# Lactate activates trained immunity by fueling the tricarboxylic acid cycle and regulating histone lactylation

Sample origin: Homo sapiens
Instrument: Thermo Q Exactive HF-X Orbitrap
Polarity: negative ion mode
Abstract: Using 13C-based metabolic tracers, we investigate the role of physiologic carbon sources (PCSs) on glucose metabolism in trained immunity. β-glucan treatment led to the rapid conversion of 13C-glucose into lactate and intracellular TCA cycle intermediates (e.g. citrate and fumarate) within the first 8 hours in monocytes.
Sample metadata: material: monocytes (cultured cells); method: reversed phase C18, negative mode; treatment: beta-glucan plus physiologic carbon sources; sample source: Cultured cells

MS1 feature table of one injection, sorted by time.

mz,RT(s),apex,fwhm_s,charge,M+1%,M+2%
105.0192,278,1.2e4,3,-,-,-
140.9862,279,1.4e4,5,-,-,-
146.9613,279,5.4e4,2,-,-,-
260.0925,279,4.9e4,4,1,13,-
243.1711,279,2.7e4,3,1,14,-
145.0507,279,1.4e4,4,-,-,-
225.0075,280,1.2e4,3,-,-,-
167.0561,280,1.5e4,6,-,-,-
105.0193,280,1.5e4,2,-,-,-
119.9470,281,2.9e4,7,-,-,-
104.9539,281,2.4e4,16,-,-,-
189.1133,281,1.9e4,4,-,-,-
171.1028,285,4.4e4,9,1,10,-
173.1184,285,9.9e3,4,-,-,-
146.9613,285,5.9e4,47,-,-,-
145.0507,285,1.7e4,5,-,-,-
140.9862,285,1.3e4,4,-,-,-
119.0503,286,1.7e4,2,-,-,-
75.0087,286,7.6e4,42,-,-,-
174.9561,287,2.8e5,17,-,-,-
127.0150,287,3.3e4,27,-,-,-
119.0503,287,3.1e4,2,-,-,-
301.0861,287,1.7e4,3,-,-,-
75.0087,288,7.2e4,5,-,-,-
88.0404,289,5.9e4,3,-,-,-
129.9759,289,5.6e4,15,-,-,-
94.9806,289,3.3e4,225,-,-,-
208.0978,289,1.0e4,3,-,-,-
140.9862,289,1.3e4,4,-,-,-
146.9661,290,6.4e4,15,-,-,-
172.9580,290,5.9e4,4,-,-,-
161.0457,290,3.9e4,20,-,-,-
167.0561,290,1.7e4,6,-,-,-
145.0507,290,1.6e4,5,-,-,-
135.0313,291,1.4e4,8,-,-,-
112.0517,291,2.1e5,4,-,-,-
265.0649,291,8.1e4,3,1,14,5
146.0282,291,3.3e4,3,-,-,-
105.0193,291,1.6e4,6,-,-,-
325.0927,293,1.2e4,3,1,18,-
145.0507,293,1.5e4,3,-,-,-
105.0193,294,1.6e4,5,-,-,-
112.0517,295,2.2e5,4,-,-,-
149.0609,295,2.5e4,3,1,13,33
333.0072,295,2.2e4,3,1,22,-
238.0575,295,1.1e4,3,-,-,-
145.0507,295,1.6e4,3,-,-,-
112.0517,296,2.1e5,2,-,-,-
104.9539,296,2.5e4,8,-,-,-
75.0087,297,7.3e4,12,-,-,-
88.0404,297,5.8e4,14,-,-,-
146.9387,297,5.8e4,7,-,-,-
134.0473,297,4.2e4,17,-,-,-
146.9661,298,7.8e4,5,-,-,-
145.0507,298,1.4e4,2,-,-,-
112.0517,299,2.2e5,3,-,-,-
140.9862,299,1.3e4,3,-,-,-
105.0193,299,1.4e4,4,-,-,-
155.1079,300,9.7e3,3,-,-,-
172.9580,301,6.1e4,35,-,-,-
229.0504,301,1.8e4,7,1,17,-
284.0786,301,1.2e4,3,-,-,-
277.1554,301,1.2e4,3,-,-,-
183.1027,301,1.1e4,4,-,-,-
215.1287,302,4.8e4,3,1,12,-
122.0248,302,8.0e4,26,-,-,-
174.9561,302,2.6e5,8,-,-,-
140.9862,302,1.3e4,6,-,-,-
124.0074,303,1.4e5,44,-,-,-
146.9661,303,8.7e4,3,-,-,-
208.9849,303,1.5e4,48,-,-,-
161.0456,305,4.1e4,7,-,-,-
130.0874,305,8.3e4,5,-,-,-
88.0404,305,6.1e4,4,-,-,-
112.0517,305,2.4e5,7,-,-,-
75.0087,306,6.9e4,2,-,-,-
140.9861,307,1.2e4,2,-,-,-
144.0456,307,7.5e4,3,-,-,-
191.9463,307,1.4e4,176,-,-,-
146.9661,308,9.4e4,4,-,-,-
102.9568,308,9.2e4,40,-,-,-
129.9758,308,7.0e4,9,-,-,-
191.9949,308,1.9e4,50,-,-,-
167.0562,308,1.8e4,62,-,-,-
146.9387,308,5.4e4,14,-,-,-
225.1131,308,1.5e4,7,-,-,-
144.0456,309,1.2e5,3,1,8,-
159.1028,309,1.0e5,3,1,8,-
284.0786,310,1.7e4,3,-,-,-
144.0456,311,6.5e4,2,-,-,-
214.1448,311,2.1e4,3,1,15,-
356.2190,312,1.8e5,4,1,20,1
424.2063,312,1.0e4,3,-,-,-
419.2146,312,3.6e4,4,1,19,-
392.1956,312,2.1e4,4,1,19,28
171.1028,313,2.7e4,5,-,-,-
227.1287,313,1.6e4,4,1,15,-
157.0871,314,1.3e4,7,-,-,-
105.0193,315,1.3e4,14,-,-,-
140.9862,315,1.2e4,10,-,-,-
174.9561,316,2.5e5,8,-,-,-
75.0087,316,8.1e4,53,-,-,-
88.0404,316,5.8e4,9,-,-,-
112.0517,316,2.4e5,10,-,-,-
145.0507,316,1.6e4,20,-,-,-
146.9661,316,9.8e4,5,-,-,-
174.9561,317,2.5e5,4,-,-,-
251.0936,317,1.2e4,3,-,-,-
349.0023,318,2.7e4,3,1,15,-
321.0437,319,7.3e4,3,1,16,-
329.9611,319,2.5e4,3,-,-,-
331.9580,319,1.5e4,3,-,-,-
122.0248,320,8.0e4,5,-,-,-
88.0404,320,5.9e4,5,-,-,-
140.9862,320,1.2e4,10,-,-,-
162.8392,320,9.5e4,31,-,-,-
276.0908,321,2.9e4,3,-,-,-
129.9759,321,7.3e4,9,-,-,-
138.0198,321,3.0e4,5,-,-,-
145.0507,321,1.5e4,6,-,-,-
174.9561,321,2.4e5,5,-,-,-
146.9387,321,5.3e4,2,-,-,-
245.1392,324,2.6e4,4,-,-,-
105.0193,324,1.5e4,12,-,-,-
122.0248,324,8.0e4,8,-,-,-
125.0972,324,2.9e4,3,-,-,-
169.0871,325,1.3e5,3,1,9,-
336.0368,325,4.4e4,3,1,18,-
145.0507,325,1.6e4,3,-,-,-
174.9561,326,2.5e5,2,-,-,-
129.9758,326,8.0e4,5,-,-,-
171.1028,326,5.8e4,3,1,9,-
88.0404,326,5.7e4,4,-,-,-
146.9387,326,5.3e4,15,-,-,-
134.0473,326,4.3e4,32,-,-,-
164.9273,326,1.8e4,216,-,-,-
205.1233,327,1.0e4,3,-,-,-
105.0193,328,1.6e4,12,-,-,-
112.0517,328,2.7e5,5,-,-,-
174.9561,328,2.4e5,3,-,-,-
145.0507,328,1.6e4,4,-,-,-
146.9661,330,1.3e5,3,-,-,-
129.9758,330,9.1e4,2,-,-,-
130.0874,330,8.1e4,32,-,-,-
159.1028,330,4.7e4,3,1,12,-
151.0402,330,4.7e4,4,1,8,-
127.0150,330,3.4e4,92,-,-,-
151.0612,330,1.0e4,7,-,-,-
387.1143,330,9.8e3,55,-,-,-
122.0248,330,8.1e4,9,-,-,-
111.0200,330,7.2e4,83,1,4,-
190.9285,330,6.5e4,199,-,-,-
88.0404,330,6.1e4,8,-,-,-
119.9470,330,4.8e4,50,-,-,-
242.9433,330,4.6e4,171,-,-,-
216.0698,331,2.2e4,3,-,-,-
96.9601,333,2.6e4,96,-,-,-
145.0507,334,1.4e4,5,-,-,-
146.9661,334,1.1e5,7,-,-,-
129.9758,334,8.3e4,3,-,-,-
174.9561,335,2.5e5,6,-,-,-
213.0556,335,2.6e4,4,1,16,-
180.8997,335,1.9e4,148,-,-,-
170.8709,335,1.2e4,129,-,-,-
146.9613,335,5.2e4,12,-,-,-
141.0922,335,1.9e4,3,-,-,-
213.0768,335,1.3e4,3,-,-,-
172.9580,336,4.7e4,3,-,-,-
102.9568,337,1.1e5,24,-,-,-
122.0248,337,7.6e4,8,-,-,-
248.0959,337,1.8e4,8,-,-,-
145.0507,338,1.6e4,7,-,-,-
140.9861,338,1.0e4,3,-,-,-
88.0404,339,5.3e4,5,-,-,-
146.9387,339,4.9e4,106,-,-,-
173.1183,339,1.7e4,9,-,-,-
343.1397,340,1.0e4,7,-,-,-
146.9661,341,1.2e5,2,-,-,-
164.9571,342,1.5e4,174,-,-,-
132.9821,342,1.4e4,156,-,-,-
140.9862,342,1.0e4,5,-,-,-
214.9486,343,1.7e4,202,-,-,-
174.9561,343,2.3e5,5,-,-,-
149.0357,343,3.8e4,3,-,-,-
221.0818,344,2.1e4,4,-,-,-
266.9497,344,1.0e4,3,-,-,-
293.0962,344,1.1e4,5,-,-,-
112.0517,345,2.5e5,3,-,-,-
116.0717,345,4.7e4,61,-,-,-
126.8811,345,1.3e4,171,-,-,-
258.9155,345,1.1e4,94,-,-,-
129.9758,345,9.3e4,6,-,-,-
145.0507,346,1.8e4,11,-,-,-
135.0313,346,1.3e4,19,-,-,-
122.0248,346,8.1e4,3,-,-,-
124.0404,346,6.1e4,80,-,-,-
174.9561,347,2.3e5,8,-,-,-
88.0404,347,5.0e4,2,-,-,-
297.1341,347,1.1e4,3,-,-,-
343.1397,347,2.8e4,3,1,16,-
